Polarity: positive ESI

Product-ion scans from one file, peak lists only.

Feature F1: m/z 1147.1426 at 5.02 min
mz,intensity
245.130,99
374.173,100
1137.496,32
1140.828,32
1141.153,42
1141.489,33

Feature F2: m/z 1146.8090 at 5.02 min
mz,intensity
1146.141,49
1146.475,92
1146.809,100
1147.143,88

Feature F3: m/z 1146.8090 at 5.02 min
mz,intensity
245.130,2
374.173,1
677.347,1
1092.465,1
1111.466,1
1111.800,1
1137.155,5
1137.477,4
1137.830,1
1140.483,4
1140.812,3
1141.153,3
1141.478,1
1146.820,100

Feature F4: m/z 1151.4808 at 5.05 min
mz,intensity
1150.812,47
1151.147,86
1151.481,100
1151.814,90

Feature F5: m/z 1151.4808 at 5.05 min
mz,intensity
245.131,2
374.174,1
833.838,1
1096.799,1
1097.125,1
1111.479,1
1136.493,1
1141.823,5
1142.147,3
1142.493,1
1145.152,6
1145.478,5
1145.803,4
1151.494,100

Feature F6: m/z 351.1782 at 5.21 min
mz,intensity
62.019,2
62.974,3
75.042,3
96.863,4
153.147,5
162.983,10
176.173,2
205.939,2
237.289,3
282.171,3
300.178,4
313.188,2
333.205,2
351.179,100

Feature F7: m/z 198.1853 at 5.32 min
mz,intensity
198.185,100

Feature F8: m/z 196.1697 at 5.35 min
mz,intensity
196.170,100

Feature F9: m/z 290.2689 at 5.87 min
mz,intensity
290.269,100

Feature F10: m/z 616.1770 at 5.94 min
mz,intensity
616.177,100

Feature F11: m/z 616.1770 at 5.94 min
mz,intensity
50.951,6
72.001,6
96.861,11
153.145,10
162.927,7
162.972,16
162.986,12
177.891,6
300.155,9
469.011,12
498.154,12
506.540,9
557.166,17
616.179,100

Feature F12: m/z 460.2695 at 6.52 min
mz,intensity
415.212,62
416.215,18
417.218,3
432.238,100
433.242,27
434.244,5
437.194,43
438.197,11
439.200,2
460.270,76

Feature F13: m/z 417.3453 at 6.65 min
mz,intensity
417.345,100

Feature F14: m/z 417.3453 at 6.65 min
mz,intensity
56.075,1
62.974,1
96.859,4
96.865,3
117.075,1
122.127,1
153.144,2
162.965,2
162.979,5
162.999,1
177.788,2
240.019,1
300.162,2
417.346,100

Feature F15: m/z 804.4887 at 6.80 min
mz,intensity
804.489,100

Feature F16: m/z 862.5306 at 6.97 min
mz,intensity
862.531,100

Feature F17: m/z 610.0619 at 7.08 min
mz,intensity
609.727,90
610.062,100
610.396,52

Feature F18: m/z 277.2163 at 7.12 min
mz,intensity
124.087,25
125.986,12
138.066,30
139.988,23
140.068,100
144.982,16
154.061,10
167.013,28
171.149,21
182.985,20
184.985,65
186.981,25
194.117,15
277.216,66

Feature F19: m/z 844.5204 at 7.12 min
mz,intensity
844.520,100

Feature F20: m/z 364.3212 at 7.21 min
mz,intensity
364.321,100

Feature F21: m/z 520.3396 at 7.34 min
mz,intensity
520.340,100

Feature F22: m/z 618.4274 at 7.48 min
mz,intensity
618.427,100

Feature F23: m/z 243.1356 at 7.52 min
mz,intensity
55.014,1
96.863,4
127.991,2
134.071,2
243.136,100

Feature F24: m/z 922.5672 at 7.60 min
mz,intensity
91.055,71
96.860,24
119.050,24
137.060,63
162.986,54
191.897,12
272.202,100
290.213,15
300.182,14
319.768,14
469.016,29
651.969,23
833.769,16
922.573,37

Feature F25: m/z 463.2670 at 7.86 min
mz,intensity
75.039,3
84.041,2
84.942,2
96.863,5
153.139,3
153.149,2
162.975,7
162.999,3
245.239,3
300.152,4
375.727,2
432.881,2
445.298,3
463.266,100

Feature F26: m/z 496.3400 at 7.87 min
mz,intensity
496.340,100

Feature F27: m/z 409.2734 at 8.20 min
mz,intensity
409.273,100

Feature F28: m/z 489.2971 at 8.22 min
mz,intensity
489.297,100

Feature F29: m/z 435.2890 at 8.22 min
mz,intensity
435.289,100

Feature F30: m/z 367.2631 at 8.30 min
mz,intensity
366.255,23
367.263,100

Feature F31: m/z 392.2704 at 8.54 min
mz,intensity
392.270,100

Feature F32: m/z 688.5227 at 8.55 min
mz,intensity
688.523,100

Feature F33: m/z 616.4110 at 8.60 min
mz,intensity
124.087,40
138.066,41
139.988,55
144.982,62
184.985,84
393.278,56
424.363,57
468.389,85
512.416,100
556.442,84
581.399,81
599.409,46
600.467,45
616.410,48

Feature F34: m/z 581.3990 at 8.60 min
mz,intensity
581.399,100

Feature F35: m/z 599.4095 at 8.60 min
mz,intensity
81.071,58
83.087,56
93.071,96
96.862,61
97.066,88
107.086,92
119.087,70
121.102,84
133.102,60
145.103,55
157.102,62
167.108,100
233.154,65
599.409,92

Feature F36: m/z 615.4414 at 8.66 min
mz,intensity
615.441,100

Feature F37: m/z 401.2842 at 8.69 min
mz,intensity
401.284,100

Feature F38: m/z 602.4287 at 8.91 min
mz,intensity
124.087,4
138.066,4
144.982,5
181.123,10
184.986,8
352.321,6
393.280,6
435.290,4
565.405,9
583.416,22
584.419,10
599.410,26
600.418,100
602.429,19

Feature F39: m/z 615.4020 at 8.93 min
mz,intensity
140.068,8
144.982,6
181.122,13
184.986,8
352.321,12
374.303,5
435.290,6
565.405,12
583.415,30
584.419,13
599.410,30
600.417,100
601.422,55
602.427,17

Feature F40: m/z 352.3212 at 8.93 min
mz,intensity
352.321,100

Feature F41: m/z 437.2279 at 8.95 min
mz,intensity
62.983,10
75.042,2
96.862,5
115.014,6
159.003,4
162.979,9
163.004,2
178.990,2
300.180,3
316.234,2
323.197,12
337.213,9
428.109,2
437.229,100

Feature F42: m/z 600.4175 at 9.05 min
mz,intensity
600.417,100

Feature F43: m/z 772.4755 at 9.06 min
mz,intensity
772.476,100

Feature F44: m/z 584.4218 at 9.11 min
mz,intensity
584.422,100

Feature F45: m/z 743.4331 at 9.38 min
mz,intensity
124.087,87
138.066,69
140.068,58
144.982,91
583.414,57
584.421,75
599.409,67
600.416,100
601.422,73
608.524,100
613.480,75
614.483,59
617.419,50
743.433,49

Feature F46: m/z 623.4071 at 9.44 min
mz,intensity
138.066,23
144.982,27
181.122,29
540.446,28
583.414,56
584.419,35
584.473,38
599.409,43
600.416,100
601.422,79
602.426,27
608.524,32
613.480,25
621.270,42

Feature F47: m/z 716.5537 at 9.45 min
mz,intensity
716.554,100

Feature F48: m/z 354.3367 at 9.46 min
mz,intensity
354.337,100

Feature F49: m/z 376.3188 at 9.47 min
mz,intensity
354.337,96
376.319,100

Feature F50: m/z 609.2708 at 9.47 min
mz,intensity
609.271,100

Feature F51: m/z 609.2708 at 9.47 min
mz,intensity
96.858,32
96.865,30
143.133,13
149.002,14
152.888,13
153.142,24
161.917,15
162.981,62
300.160,31
411.116,15
469.028,18
563.611,15
609.273,100

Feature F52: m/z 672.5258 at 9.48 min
mz,intensity
672.526,100

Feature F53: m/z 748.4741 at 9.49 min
mz,intensity
748.474,100

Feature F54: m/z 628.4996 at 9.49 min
mz,intensity
628.500,100

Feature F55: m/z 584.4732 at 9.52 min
mz,intensity
584.473,100

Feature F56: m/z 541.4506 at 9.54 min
mz,intensity
55.959,5
73.888,6
87.113,6
89.061,100
90.064,12
94.924,5
96.863,30
133.086,58
134.090,15
177.113,8
327.202,47
328.206,60
541.456,13

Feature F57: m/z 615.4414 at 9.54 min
mz,intensity
615.441,100

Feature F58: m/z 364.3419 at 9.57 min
mz,intensity
124.087,88
138.066,63
139.988,17
140.068,100
141.113,18
144.982,84
146.980,42
154.061,27
171.149,36
181.122,41
184.985,42
186.981,19
289.216,19
364.342,77

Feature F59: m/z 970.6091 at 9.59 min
mz,intensity
124.087,35
140.068,41
144.982,39
408.368,66
452.394,92
496.420,96
526.431,35
540.447,80
584.473,52
611.467,41
628.499,35
785.480,100
786.483,47
970.609,72

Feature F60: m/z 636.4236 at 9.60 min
mz,intensity
636.424,100

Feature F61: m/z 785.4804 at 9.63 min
mz,intensity
140.068,5
144.982,4
452.394,6
482.405,4
496.421,7
540.447,7
584.473,5
593.276,100
594.279,41
595.282,9
611.467,4
615.257,8
628.499,4
785.480,13

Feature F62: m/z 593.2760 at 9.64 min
mz,intensity
593.276,100

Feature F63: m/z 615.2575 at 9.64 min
mz,intensity
140.068,2
144.982,2
452.394,2
482.405,2
496.420,3
526.431,2
540.447,3
584.421,2
584.473,2
593.276,100
594.278,40
595.281,8
611.466,2
615.257,11

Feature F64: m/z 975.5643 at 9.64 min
mz,intensity
975.564,100

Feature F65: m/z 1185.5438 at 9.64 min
mz,intensity
1185.544,100

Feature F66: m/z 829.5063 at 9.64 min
mz,intensity
829.506,100

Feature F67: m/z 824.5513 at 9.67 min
mz,intensity
824.551,100

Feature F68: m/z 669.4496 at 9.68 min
mz,intensity
669.450,100

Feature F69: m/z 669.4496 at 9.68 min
mz,intensity
51.935,20
61.968,20
62.016,30
75.040,25
96.861,51
153.138,28
162.988,88
300.169,31
469.008,49
641.261,21
651.880,29
651.980,34
669.453,100

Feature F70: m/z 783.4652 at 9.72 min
mz,intensity
124.087,77
138.066,59
140.068,46
144.982,72
181.122,65
496.420,39
554.176,39
583.413,59
584.419,39
593.276,37
601.424,41
758.568,56
760.511,76
783.464,100

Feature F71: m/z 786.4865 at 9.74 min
mz,intensity
786.487,100

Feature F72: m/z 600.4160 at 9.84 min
mz,intensity
599.409,76
600.416,100

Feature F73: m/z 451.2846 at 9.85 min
mz,intensity
451.285,100

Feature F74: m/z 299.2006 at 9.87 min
mz,intensity
299.201,100

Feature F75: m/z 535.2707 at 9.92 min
mz,intensity
535.271,100

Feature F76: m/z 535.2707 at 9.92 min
mz,intensity
78.114,4
96.862,9
153.143,5
162.975,8
162.989,7
300.174,5
360.243,3
408.723,3
428.971,3
435.258,5
447.222,6
468.984,4
469.041,6
535.273,100

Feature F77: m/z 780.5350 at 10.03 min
mz,intensity
124.087,72
138.066,27
140.068,28
144.982,52
583.414,44
584.421,82
585.428,91
586.432,36
756.553,32
758.568,100
759.571,48
760.510,28
760.580,27
780.535,31

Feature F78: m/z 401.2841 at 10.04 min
mz,intensity
401.284,100

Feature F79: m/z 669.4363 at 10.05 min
mz,intensity
669.436,100

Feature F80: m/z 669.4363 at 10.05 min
mz,intensity
50.951,17
62.016,19
96.860,100
96.866,33
149.888,14
153.142,22
162.978,65
188.132,15
300.173,22
335.186,53
468.982,14
632.632,15
651.945,31
669.438,95

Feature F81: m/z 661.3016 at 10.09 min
mz,intensity
661.302,100

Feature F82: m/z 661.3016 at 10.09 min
mz,intensity
62.015,16
96.863,100
162.957,18
162.986,36
240.043,13
300.149,18
459.221,34
468.978,21
473.232,55
487.254,28
515.249,35
575.271,39
651.923,24
661.308,79

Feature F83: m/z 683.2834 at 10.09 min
mz,intensity
683.283,100

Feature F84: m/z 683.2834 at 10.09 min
mz,intensity
62.016,24
96.861,32
153.147,27
162.957,17
162.983,68
300.159,26
469.016,36
538.237,35
564.101,21
597.254,26
651.915,38
662.647,29
683.291,100

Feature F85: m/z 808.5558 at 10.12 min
mz,intensity
808.556,100

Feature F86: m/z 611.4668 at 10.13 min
mz,intensity
611.467,100

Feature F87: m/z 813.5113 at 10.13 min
mz,intensity
813.511,100

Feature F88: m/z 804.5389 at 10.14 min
mz,intensity
804.539,100

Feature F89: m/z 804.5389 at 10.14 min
mz,intensity
60.082,5
71.074,2
86.097,24
96.862,4
104.108,2
125.000,12
146.982,1
184.074,100
804.543,4

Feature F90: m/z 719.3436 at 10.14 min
mz,intensity
124.087,78
144.982,68
482.404,43
526.430,49
570.457,41
583.413,50
584.420,100
585.427,73
599.406,50
600.414,50
601.423,88
611.466,89
661.301,66
719.342,80

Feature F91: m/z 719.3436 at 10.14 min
mz,intensity
75.039,12
96.861,100
153.144,20
162.976,28
300.168,15
459.220,23
469.016,14
473.236,54
515.244,12
517.059,14
575.267,58
651.893,15
651.988,15
662.672,15
